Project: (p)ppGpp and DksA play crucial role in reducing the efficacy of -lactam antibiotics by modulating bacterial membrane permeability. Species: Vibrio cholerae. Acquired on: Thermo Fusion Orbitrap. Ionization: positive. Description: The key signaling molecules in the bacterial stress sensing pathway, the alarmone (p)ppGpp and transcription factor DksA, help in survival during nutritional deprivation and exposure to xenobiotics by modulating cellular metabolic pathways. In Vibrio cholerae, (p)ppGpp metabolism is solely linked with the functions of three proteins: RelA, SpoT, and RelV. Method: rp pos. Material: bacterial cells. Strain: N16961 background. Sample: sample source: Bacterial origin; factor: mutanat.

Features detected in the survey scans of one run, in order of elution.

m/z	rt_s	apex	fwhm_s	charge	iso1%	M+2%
117.1023	483	5.3e3	14	-	-	-
127.0390	483	4.1e3	21	-	-	-
288.2534	485	3.5e4	12	-	-	-
285.2425	485	8.9e3	101	-	-	-
306.2428	485	4.6e3	9	-	-	-
175.1113	485	3.3e3	18	-	-	-
129.0303	487	2.1e4	117	-	-	-
149.0961	487	1.7e4	14	-	-	-
153.0535	487	6.4e3	18	-	-	-
355.2821	487	5.0e3	27	-	-	-
205.1224	487	4.5e3	21	-	-	-
441.3073	488	3.6e4	9	-	-	-
299.1490	488	2.6e4	12	-	-	-
183.1016	488	1.2e4	181	-	-	-
181.0837	488	9.8e3	41	-	-	-
187.0965	488	6.4e3	55	-	-	-
104.0788	488	6.2e3	46	-	-	-
345.1951	488	5.2e3	23	-	-	-
212.0530	488	4.5e3	35	-	-	-
244.2272	490	9.7e3	18	-	-	-
129.0543	490	4.1e3	30	-	-	-
253.2526	490	4.0e3	21	-	-	-
521.8292	492	3.6e4	5	2	48	-
789.0479	492	1.9e4	5	-	-	-
164.1046	492	1.5e4	14	-	-	-
191.9721	492	1.1e4	131	-	-	-
199.1311	492	9.9e3	7	-	-	-
165.9255	492	5.2e3	62	-	-	-
545.2856	492	5.2e3	7	-	-	-
273.1672	494	2.0e4	41	-	-	-
252.1888	494	6.1e3	30	-	-	-
275.0891	494	3.9e3	18	-	-	-
89.0599	495	3.4e4	9	-	-	-
459.2814	495	2.7e4	7	-	-	-
247.0853	495	2.2e4	7	-	-	-
229.0505	495	1.9e4	11	-	-	-
751.0337	495	1.4e4	7	-	-	-
538.3602	495	9.9e3	7	-	-	-
564.8211	495	8.9e3	7	-	-	-
207.0685	495	8.6e3	11	-	-	-
205.0471	495	7.5e3	16	-	-	-
147.0139	495	4.7e3	35	-	-	-
93.0700	495	4.4e3	20	-	-	-
151.1118	497	3.0e4	39	-	-	-
125.0962	497	2.9e4	511	-	-	-
180.1594	497	1.5e4	7	-	-	-
589.3122	497	1.2e4	9	-	-	-
567.3301	497	8.4e3	7	-	-	-
156.1464	497	4.6e3	21	-	-	-
166.0863	497	4.2e3	21	-	-	-
116.1071	497	3.7e3	18	-	-	-
290.2690	499	3.6e4	11	1	15	-
191.1043	499	3.4e4	9	-	-	-
123.1169	499	3.0e4	23	-	-	-
223.0941	499	2.8e4	7	-	-	-
169.1223	499	2.7e4	18	-	-	-
611.3252	499	1.3e4	7	-	-	-
107.0857	499	1.3e4	59	-	-	-
205.0859	499	1.3e4	20	-	-	-
586.8343	499	1.1e4	9	-	-	-
329.1572	499	5.3e3	7	-	-	-
201.1122	499	5.0e3	32	-	-	-
217.1435	501	3.4e4	7	-	-	-
203.1278	501	2.1e4	7	-	-	-
455.3230	501	1.3e4	7	-	-	-
171.1016	501	1.1e4	16	-	-	-
189.1121	502	1.8e4	7	-	-	-
136.0216	502	1.7e4	46	-	-	-
629.3873	502	1.5e4	11	-	-	-
163.0605	502	1.1e4	27	-	-	-
181.0712	502	8.5e3	39	-	-	-
868.2356	502	8.1e3	18	-	-	-
149.9974	502	7.2e3	289	-	-	-
178.9638	502	5.8e3	16	-	-	-
241.1436	502	4.2e3	14	-	-	-
195.0992	504	2.2e4	20	-	-	-
655.3827	504	1.2e4	7	-	-	-
173.1173	504	1.0e4	53	-	-	-
633.3693	504	9.8e3	9	-	-	-
655.3512	504	9.6e3	7	-	-	-
227.1643	504	3.6e3	20	-	-	-
195.0652	506	2.4e4	7	-	-	-
205.0858	506	1.3e4	11	-	-	-
125.9863	506	1.3e4	124	-	-	-
209.1173	506	8.4e3	25	-	-	-
226.1591	506	5.4e3	209	-	-	-
88.9686	506	5.1e3	44	-	-	-
172.1332	506	4.4e3	16	-	-	-
101.0962	508	3.3e4	48	-	-	-
207.1373	508	7.4e3	18	-	-	-
192.0085	508	5.8e3	64	-	-	-
167.0228	508	4.9e3	18	-	-	-
214.0897	508	4.2e3	11	-	-	-
279.2725	508	3.6e3	18	-	-	-
163.0754	510	3.7e4	7	-	-	-
107.9669	510	3.5e4	209	-	-	-
180.0512	510	2.8e4	32	-	-	-
185.0573	510	2.8e4	7	-	-	-
202.0331	510	1.7e4	23	-	-	-
166.0355	510	1.3e4	23	-	-	-
455.1313	510	9.1e3	11	-	-	-
159.9692	510	8.7e3	89	-	-	-
143.9591	510	7.7e3	35	-	-	-
143.9969	510	6.9e3	20	-	-	-
172.9787	510	6.7e3	103	-	-	-
116.0529	510	6.1e3	37	-	-	-
177.0893	510	5.5e3	11	-	-	-
209.0785	510	5.5e3	20	-	-	-
289.1048	510	5.2e3	12	-	-	-
137.0767	510	5.0e3	12	-	-	-
149.9720	510	4.9e3	12	-	-	-
153.0063	510	4.6e3	11	-	-	-
299.2470	510	3.9e3	12	-	-	-
317.1411	511	3.5e4	87	-	-	-
104.9635	511	1.9e4	87	-	-	-
240.1651	511	1.3e4	133	-	-	-
305.2687	511	9.2e3	333	-	-	-
243.0992	511	7.1e3	14	-	-	-
216.1288	511	6.0e3	69	-	-	-
308.8618	511	5.7e3	18	-	-	-
158.0125	511	5.7e3	23	-	-	-
165.9866	511	4.4e3	21	-	-	-
996.5000	513	1.8e4	7	-	-	-
159.9823	513	1.0e4	113	-	-	-
359.2106	513	8.4e3	90	-	-	-
181.1223	513	8.3e3	44	-	-	-
868.8373	513	8.1e3	11	-	-	-
247.2268	513	7.4e3	328	-	-	-
86.0602	513	5.4e3	122	-	-	-
81.0530	513	5.2e3	41	-	-	-
160.9533	513	5.0e3	14	-	-	-
404.1272	513	4.8e3	28	-	-	-
229.1436	513	4.5e3	18	-	-	-
212.0530	513	4.2e3	21	-	-	-
167.0679	513	4.2e3	23	-	-	-
253.1421	513	4.2e3	21	-	-	-
194.1175	515	2.0e4	55	-	-	-
405.2459	515	1.8e4	9	-	-	-
471.1262	515	1.8e4	9	-	-	-
251.1252	515	1.3e4	18	-	-	-
868.4358	515	1.1e4	16	-	-	-
228.2322	515	1.1e4	300	-	-	-
449.1443	515	1.1e4	9	-	-	-
468.1020	515	8.0e3	67	-	-	-
257.0785	515	8.0e3	28	-	-	-
383.2641	515	7.6e3	7	-	-	-
122.9296	515	7.3e3	57	-	-	-
374.0978	515	5.6e3	12	-	-	-
313.2142	515	5.4e3	16	-	-	-
257.2111	515	4.0e3	14	-	-	-
187.0965	515	3.8e3	19	-	-	-
141.9586	517	2.9e4	83	-	-	-
261.1097	517	2.3e4	9	-	-	-
175.0753	517	1.5e4	9	-	-	-
165.0886	517	1.3e4	7	-	-	-
442.3010	517	1.1e4	67	-	-	-
120.0198	517	9.4e3	191	-	-	-
269.2108	517	8.9e3	9	-	-	-
175.9852	517	8.6e3	69	-	-	-
142.9494	517	7.7e3	96	-	-	-
144.9809	517	7.4e3	142	-	-	-
235.0955	517	7.2e3	14	-	-	-
479.1433	517	6.0e3	11	-	-	-
291.1203	517	5.8e3	9	-	-	-
136.9542	517	5.4e3	35	-	-	-
203.1795	517	5.3e3	41	-	-	-
295.2244	517	5.0e3	18	-	-	-
203.0527	517	4.3e3	18	-	-	-
136.9896	518	2.3e4	85	-	-	-
868.6363	518	7.0e3	28	-	-	-
284.2666	518	6.5e3	39	-	-	-
319.1416	518	6.3e3	30	-	-	-
275.0890	518	6.1e3	11	-	-	-
177.9928	518	5.0e3	23	-	-	-
223.0958	518	4.8e3	12	-	-	-
203.1060	518	4.0e3	14	-	-	-
195.1379	520	2.1e4	14	-	-	-
205.9877	520	2.0e4	90	-	-	-
217.1198	520	1.4e4	9	-	-	-
294.2905	520	9.0e3	9	-	-	-
237.1463	520	5.1e3	19	-	-	-
195.1016	520	4.7e3	28	-	-	-
237.1852	520	4.6e3	21	-	-	-
139.0754	522	2.7e4	236	-	-	-
236.1857	522	2.5e4	7	-	-	-
145.1224	522	2.4e4	9	-	-	-
241.0294	522	1.7e4	7	-	-	-
219.0473	522	1.3e4	7	-	-	-
133.9588	522	7.0e3	85	-	-	-
318.1445	522	6.5e3	57	-	-	-
331.2091	524	1.3e4	7	-	-	-
309.2271	524	1.3e4	7	-	-	-
251.1643	524	1.1e4	16	-	-	-
123.0805	524	9.5e3	35	-	-	-
266.1388	526	3.3e4	5	-	-	-
203.1067	526	2.8e4	5	-	-	-
130.9630	526	1.7e4	83	-	-	-
109.0649	526	8.9e3	206	-	-	-
217.1435	526	7.8e3	37	-	-	-
199.1328	526	7.6e3	37	-	-	-
469.0993	526	7.2e3	32	-	-	-
365.1055	526	6.4e3	11	-	-	-
235.1541	527	2.8e4	9	-	-	-
140.9525	527	1.3e4	99	-	-	-
151.0452	527	1.1e4	57	-	-	-
269.2110	527	1.1e4	12	-	-	-
253.2163	527	7.3e3	59	-	-	-
221.1172	527	6.6e3	32	-	-	-
311.2558	527	6.5e3	103	-	-	-
158.9631	527	6.1e3	83	-	-	-
217.0472	527	5.7e3	20	-	-	-
151.0965	527	5.0e3	20	-	-	-
151.0053	527	4.5e3	41	-	-	-
261.1098	529	3.4e4	11	-	-	-
80.9480	529	1.9e4	154	-	-	-
239.1280	529	1.5e4	14	-	-	-
151.0754	529	1.2e4	12	-	-	-
207.1590	529	1.0e4	9	-	-	-
208.1778	529	5.8e3	21	-	-	-
179.1067	531	2.7e4	7	-	-	-
206.1023	531	1.4e4	94	-	-	-
291.1204	531	1.4e4	12	-	-	-
205.1199	531	1.0e4	12	-	-	-
171.1012	531	7.3e3	21	-	-	-
149.1325	531	5.3e3	25	-	-	-
219.0992	533	3.5e4	9	-	-	-
183.0992	533	3.1e4	9	-	-	-
214.0897	533	2.5e4	7	-	-	-
155.1067	533	2.2e4	67	-	-	-
215.1280	533	2.1e4	7	-	-	-
197.1173	533	2.0e4	9	-	-	-
294.1701	533	2.0e4	11	-	-	-
181.1223	533	1.2e4	44	-	-	-
154.9557	533	9.9e3	87	-	-	-
263.1254	533	8.4e3	27	-	-	-
376.2596	533	5.4e3	25	-	-	-
175.1329	533	5.3e3	12	-	-	-
290.2691	534	3.1e4	5	-	-	-
177.0889	534	1.5e4	11	-	-	-
256.1600	534	1.2e4	80	-	-	-
173.9849	534	8.8e3	92	-	-	-
243.0992	534	7.2e3	21	-	-	-
223.1330	534	6.6e3	32	-	-	-
218.0280	534	5.6e3	25	-	-	-
327.2508	534	5.3e3	34	-	-	-
132.0656	534	5.1e3	11	-	-	-
143.9969	534	5.1e3	21	-	-	-
144.9482	534	4.7e3	48	-	-	-
88.9911	536	1.1e4	105	-	-	-
142.0350	536	6.6e3	30	-	-	-
401.1597	538	3.2e4	23	-	-	-
214.1802	538	2.7e4	9	-	-	-
455.1313	538	2.6e4	7	-	-	-
278.2690	538	2.5e4	330	-	-	-
87.0442	538	2.0e4	9	-	-	-
207.0992	538	1.9e4	9	-	-	-
217.1199	538	1.9e4	7	-	-	-
183.1371	538	1.8e4	20	-	-	-
144.1383	538	1.5e4	120	-	-	-
199.0730	538	9.3e3	9	-	-	-
166.0863	538	8.4e3	12	-	-	-
201.1485	538	7.5e3	344	-	-	-
102.0093	538	5.2e3	20	-	-	-
441.2977	540	3.5e4	160	-	-	-
419.1702	540	1.9e4	7	-	-	-
113.1074	540	1.7e4	138	-	-	-
283.1179	540	1.4e4	7	-	-	-
277.1046	540	9.7e3	16	-	-	-
253.1438	540	8.2e3	9	-	-	-
100.1122	540	7.5e3	114	-	-	-
233.0769	540	6.4e3	39	-	-	-
139.0503	540	5.8e3	12	-	-	-
335.2541	541	3.7e4	7	-	-	-
184.0581	541	3.3e4	106	-	-	-
157.0836	541	3.1e4	156	-	-	-
186.2217	541	1.8e4	14	-	-	-
140.0319	541	1.2e4	41	-	-	-
225.1486	541	1.2e4	20	-	-	-
120.9807	541	1.2e4	23	-	-	-
341.2663	541	9.4e3	62	-	-	-
265.1409	541	8.7e3	41	-	-	-
225.0886	541	6.9e3	12	-	-	-
229.1436	541	5.7e3	12	-	-	-
117.1023	541	4.8e3	11	-	-	-
167.1067	543	2.2e4	48	-	-	-
203.1067	543	2.0e4	12	-	-	-
223.0960	543	1.3e4	7	-	-	-
307.1154	543	1.3e4	11	-	-	-
277.2651	543	1.2e4	96	-	-	-
275.1253	543	9.1e3	21	-	-	-
189.0886	543	8.1e3	43	-	-	-
82.9450	543	7.5e3	135	-	-	-
167.0228	543	5.4e3	21	-	-	-
239.1251	545	2.7e4	12	-	-	-
118.0686	545	8.9e3	124	-	-	-
365.1056	545	7.6e3	27	-	-	-
177.0071	545	6.7e3	195	-	-	-
149.0962	545	6.0e3	27	-	-	-
128.1071	545	5.2e3	14	-	-	-
179.1043	547	2.4e4	7	-	-	-
197.1148	547	9.3e3	76	-	-	-
178.9460	547	5.7e3	16	-	-	-
335.1844	547	4.6e3	11	-	-	-
181.0495	549	1.9e4	11	-	-	-
251.1281	549	1.6e4	7	-	-	-
94.0653	549	1.1e4	316	-	-	-
237.1827	549	7.0e3	144	-	-	-
355.2820	549	6.8e3	46	-	-	-
185.0809	549	6.4e3	12	-	-	-
163.0390	550	2.6e4	7	-	-	-
293.1359	550	2.1e4	18	-	-	-
279.1202	550	2.0e4	11	-	-	-
115.1118	550	1.9e4	16	-	-	-
225.1484	550	1.7e4	7	-	-	-
257.1148	550	1.1e4	18	-	-	-
207.1366	550	9.1e3	48	-	-	-
173.0785	550	8.5e3	122	-	-	-
217.1071	550	8.1e3	57	-	-	-
105.0398	550	7.7e3	117	-	-	-
75.0442	550	6.6e3	23	-	-	-
237.1487	550	5.9e3	20	-	-	-
213.0887	552	3.0e4	14	-	-	-
191.1642	552	2.4e4	7	-	-	-
193.1223	552	2.0e4	21	-	-	-
163.0795	552	2.0e4	168	-	-	-
315.1340	552	1.9e4	7	-	-	-
504.3063	552	1.0e4	23	-	-	-
165.0910	552	8.3e3	27	-	-	-
181.0835	552	5.7e3	14	-	-	-
195.1016	554	3.2e4	5	-	-	-
283.1543	554	3.0e4	7	-	-	-
209.1148	554	2.8e4	11	-	-	-
455.2253	554	2.1e4	7	-	-	-
187.1329	554	1.2e4	44	-	-	-
235.1332	554	9.8e3	12	-	-	-
229.1798	554	8.8e3	16	-	-	-
303.1203	554	7.4e3	14	-	-	-
161.0961	554	6.6e3	14	-	-	-
164.1046	554	4.7e3	9	-	-	-
219.1355	556	3.5e4	9	-	-	-
197.1536	556	3.3e4	20	-	-	-
243.1955	556	2.3e4	11	-	-	-
489.2309	556	2.3e4	7	-	-	-
305.1359	556	1.4e4	12	-	-	-
235.1302	556	9.6e3	25	-	-	-
299.1255	556	8.9e3	43	-	-	-
121.0165	556	8.8e3	90	-	-	-
162.9737	556	8.5e3	115	-	-	-
365.2323	556	6.1e3	12	-	-	-
231.1591	556	5.9e3	16	-	-	-
179.1430	557	2.6e4	11	-	-	-
249.1488	557	2.4e4	16	-	-	-
253.0835	557	2.1e4	9	-	-	-
279.0934	557	2.1e4	302	-	-	-
740.5195	557	1.7e4	14	-	-	-
121.1013	557	1.3e4	36	-	-	-
185.0961	557	1.0e4	7	-	-	-
243.1356	557	9.9e3	9	-	-	-
241.1799	557	8.8e3	18	-	-	-
134.0380	557	6.0e3	50	-	-	-
662.4758	557	5.6e3	12	-	-	-
433.2417	559	3.8e4	9	-	-	-
223.1330	559	3.5e4	7	-	-	-
217.1201	559	2.9e4	7	-	-	-
245.1147	559	2.9e4	9	-	-	-
261.1460	559	2.6e4	9	-	-	-
393.2975	559	2.1e4	21	-	-	-
357.1473	559	1.4e4	14	-	-	-
199.1322	559	9.2e3	28	-	-	-
413.2664	559	7.7e3	30	-	-	-
353.2299	559	7.5e3	7	-	-	-
70.9806	559	6.9e3	145	-	-	-
177.1274	561	1.9e4	12	-	-	-
205.1223	561	1.3e4	16	-	-	-
343.1315	561	6.5e3	23	-	-	-
223.1693	563	3.6e4	16	-	-	-
225.1486	563	2.9e4	21	-	-	-
285.1911	563	1.4e4	229	-	-	-
174.1278	563	8.5e3	138	-	-	-
207.1378	565	9.4e3	41	-	-	-
465.2607	565	8.4e3	12	-	-	-
374.3261	566	3.9e4	9	-	-	-
214.2529	566	2.3e4	5	-	-	-
807.4286	566	2.2e4	11	-	-	-
372.3191	566	8.7e3	69	-	-	-
510.3367	568	3.4e4	7	-	-	-
183.1380	568	1.6e4	44	-	-	-
147.1200	568	1.0e4	42	-	-	-
415.3168	572	3.8e4	10	-	-	-
263.0562	572	2.0e4	18	-	-	-
457.3500	572	1.5e4	18	-	-	-
165.1274	572	1.4e4	30	-	-	-
162.9912	572	1.4e4	25	-	-	-
270.2791	572	8.3e3	16	-	-	-
129.0303	572	5.4e3	12	-	-	-
255.0587	573	2.1e4	37	-	-	-
175.1117	573	2.0e4	11	-	-	-
540.4471	573	1.5e4	14	-	-	-
501.3763	573	1.5e4	14	-	-	-
194.1175	573	1.3e4	80	-	-	-
